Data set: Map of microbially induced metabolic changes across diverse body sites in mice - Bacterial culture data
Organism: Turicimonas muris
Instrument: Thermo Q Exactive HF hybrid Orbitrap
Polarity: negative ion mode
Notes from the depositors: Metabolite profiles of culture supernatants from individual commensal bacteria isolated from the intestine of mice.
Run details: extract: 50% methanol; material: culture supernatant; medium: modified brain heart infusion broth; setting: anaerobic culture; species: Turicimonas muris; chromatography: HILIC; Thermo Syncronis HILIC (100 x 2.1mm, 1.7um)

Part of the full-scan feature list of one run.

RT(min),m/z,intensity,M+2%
8.11,386.152,1.6e4,-
8.12,264.109,7.4e4,-
8.12,447.190,3.8e4,-
8.12,341.181,1.8e4,-
8.12,473.223,1.3e4,-
8.12,356.142,1.0e4,-
8.12,320.127,9.3e3,-
8.13,237.087,7.1e4,-
8.13,312.116,3.4e4,-
8.13,349.160,1.4e4,-
8.13,415.218,8.2e3,-
8.13,344.108,7.7e3,-
8.15,326.132,6.5e4,-
8.15,293.113,4.3e4,-
8.15,277.085,4.2e4,-
8.15,360.187,3.6e4,-
8.15,198.049,3.2e4,-
8.15,435.197,3.0e4,-
8.15,406.192,2.8e4,-
8.15,174.076,2.8e4,-
8.15,505.195,2.7e4,-
8.15,242.125,1.4e4,-
8.15,331.169,1.1e4,-
8.15,526.213,9.5e3,-
8.15,394.119,8.4e3,-
8.15,174.955,8.2e3,-
8.16,346.160,4.6e4,-
8.16,309.108,2.9e4,-
8.16,373.171,2.1e4,-
8.16,642.286,1.4e4,-
8.16,402.197,1.2e4,-
8.16,306.111,8.0e3,-
8.17,640.328,4.5e4,-
8.17,267.097,3.3e4,-
8.17,415.181,1.4e4,-
8.17,342.126,8.9e3,-
8.18,192.928,5.3e4,-
8.18,146.923,4.7e4,-
8.18,216.048,4.1e4,-
8.18,388.171,3.9e4,-
8.18,329.181,3.9e4,-
8.18,360.176,2.4e4,-
8.18,387.187,2.0e4,-
8.18,144.027,1.3e4,-
8.18,348.122,1.3e4,-
8.18,421.181,1.2e4,-
8.18,317.153,8.5e3,-
8.18,237.090,8.2e3,-
8.20,74.024,6.2e4,-
8.20,84.009,1.8e4,-
8.20,240.009,1.4e4,-
8.20,470.260,1.0e4,-
8.21,342.165,7.4e4,-
8.21,306.093,5.9e4,-
8.21,230.113,3.2e4,-
8.21,248.959,2.7e4,-
8.21,575.336,1.9e4,-
8.21,375.187,1.5e4,-
8.21,277.121,1.3e4,-
8.21,187.072,1.3e4,-
8.21,359.192,1.1e4,-
8.21,273.108,1.0e4,-
8.21,343.124,9.9e3,-
8.21,372.137,9.3e3,-
8.21,445.228,8.5e3,-
8.21,252.098,7.6e3,-
8.22,215.103,7.8e4,-
8.22,227.064,7.4e4,-
8.22,336.857,5.0e4,-
8.22,256.129,4.3e4,-
8.22,355.197,3.7e4,-
8.22,92.920,2.0e4,-
8.22,704.305,1.8e4,-
8.22,326.828,1.6e4,-
8.22,317.019,1.2e4,-
8.22,494.221,1.1e4,-
8.22,124.885,9.3e3,-
8.23,271.090,5.2e4,-
8.23,390.868,2.8e4,-
8.23,594.250,2.3e4,-
8.23,302.134,2.2e4,-
8.23,369.137,1.8e4,-
8.23,379.170,1.5e4,-
8.23,131.046,1.3e4,-
8.23,182.056,9.3e3,-
8.23,337.150,9.3e3,-
8.25,412.218,2.9e4,-
8.25,458.223,1.6e4,-
8.25,288.119,1.5e4,-
8.25,498.255,1.1e4,-
8.25,482.163,1.0e4,-
8.25,429.161,9.4e3,-
8.26,318.165,4.4e4,-
8.26,388.171,3.0e4,-
8.26,740.321,1.1e4,-
8.26,372.187,8.6e3,-
8.26,457.228,8.0e3,-
8.26,415.218,7.6e3,-
8.27,187.941,7.2e4,-
8.27,136.909,6.7e4,-
8.27,346.160,6.0e4,-
8.27,258.914,5.9e4,-
8.27,188.932,4.9e4,-
8.27,182.896,3.8e4,-
8.27,144.943,3.4e4,-
8.27,232.931,3.1e4,-
8.27,90.933,2.6e4,-
8.27,299.917,2.5e4,-
8.27,362.874,2.4e4,-
8.27,158.846,2.3e4,-
8.27,189.931,2.1e4,-
8.27,174.864,2.0e4,-
8.27,349.865,1.9e4,-
8.27,112.963,1.8e4,-
8.27,477.281,1.7e4,-
8.27,326.902,1.7e4,-
8.27,138.906,1.7e4,-
8.27,191.928,1.6e4,-
8.27,145.941,1.6e4,-
8.27,166.832,1.4e4,-
8.27,229.936,1.4e4,-
8.27,130.874,1.3e4,-
8.27,338.857,1.2e4,-
8.27,168.875,1.1e4,-
8.27,162.893,1.0e4,-
8.27,404.844,1.0e4,-
8.27,147.938,9.9e3,-
8.27,178.050,9.6e3,-
8.27,420.197,8.7e3,-
8.27,241.118,8.3e3,-
8.27,96.960,7.9e3,-
8.28,323.027,3.8e4,-
8.28,181.071,3.0e4,-
8.28,332.145,2.9e4,-
8.28,484.239,2.6e4,-
8.28,331.161,2.4e4,-
8.28,569.291,2.0e4,-
8.28,171.077,1.6e4,-
8.28,138.859,1.1e4,-
8.28,298.061,7.7e3,-
8.30,164.038,7.8e4,-
8.30,511.265,1.5e4,-
8.30,112.963,1.2e4,-
8.30,232.025,9.3e3,-
8.30,510.215,8.7e3,-
8.31,257.074,6.4e4,-
8.31,559.271,6.1e4,-
8.31,296.064,2.5e4,-
8.31,187.006,2.0e4,-
8.31,406.181,1.2e4,-
8.31,399.270,1.1e4,-
8.31,573.265,9.3e3,-
8.32,374.155,7.9e4,-
8.32,168.027,7.6e4,-
8.32,290.134,4.1e4,-
8.32,301.150,4.1e4,-
8.32,236.014,3.6e4,-
8.32,560.255,2.6e4,-
8.32,514.249,2.5e4,-
8.32,88.040,2.1e4,-
8.32,129.038,1.9e4,-
8.32,380.228,1.6e4,-
8.32,216.098,1.6e4,-
8.32,309.108,1.5e4,-
8.32,371.192,1.1e4,-
8.32,340.197,9.8e3,-
8.32,101.072,9.5e3,-
8.32,405.197,9.1e3,-
8.32,573.286,7.9e3,-
8.32,361.171,7.9e3,-
8.33,517.213,7.1e4,-
8.33,543.276,3.5e4,-
8.33,685.315,3.5e4,-
8.33,173.092,2.6e4,-
8.33,373.171,1.9e4,-
8.33,245.042,1.9e4,-
8.33,188.103,1.8e4,-
8.33,405.249,8.8e3,-
8.33,163.039,8.3e3,-
8.35,213.048,5.7e4,-
8.35,475.202,4.6e4,-
8.35,202.082,2.1e4,-
8.35,287.085,1.2e4,-
8.36,201.087,5.7e4,-
8.36,604.244,3.0e4,-
8.36,371.264,2.9e4,-
8.36,428.213,2.7e4,-
8.36,431.176,1.5e4,-
8.36,444.208,1.1e4,-
8.36,413.163,1.0e4,-
8.39,304.032,6.6e4,-
8.39,174.087,4.8e4,-
8.39,503.159,2.4e4,-
8.39,613.263,2.3e4,-
8.39,131.082,1.8e4,-
8.39,628.307,1.5e4,-
8.39,252.145,1.0e4,-
8.40,243.059,4.1e4,-
8.40,131.046,4.0e4,-
8.40,232.093,2.8e4,-
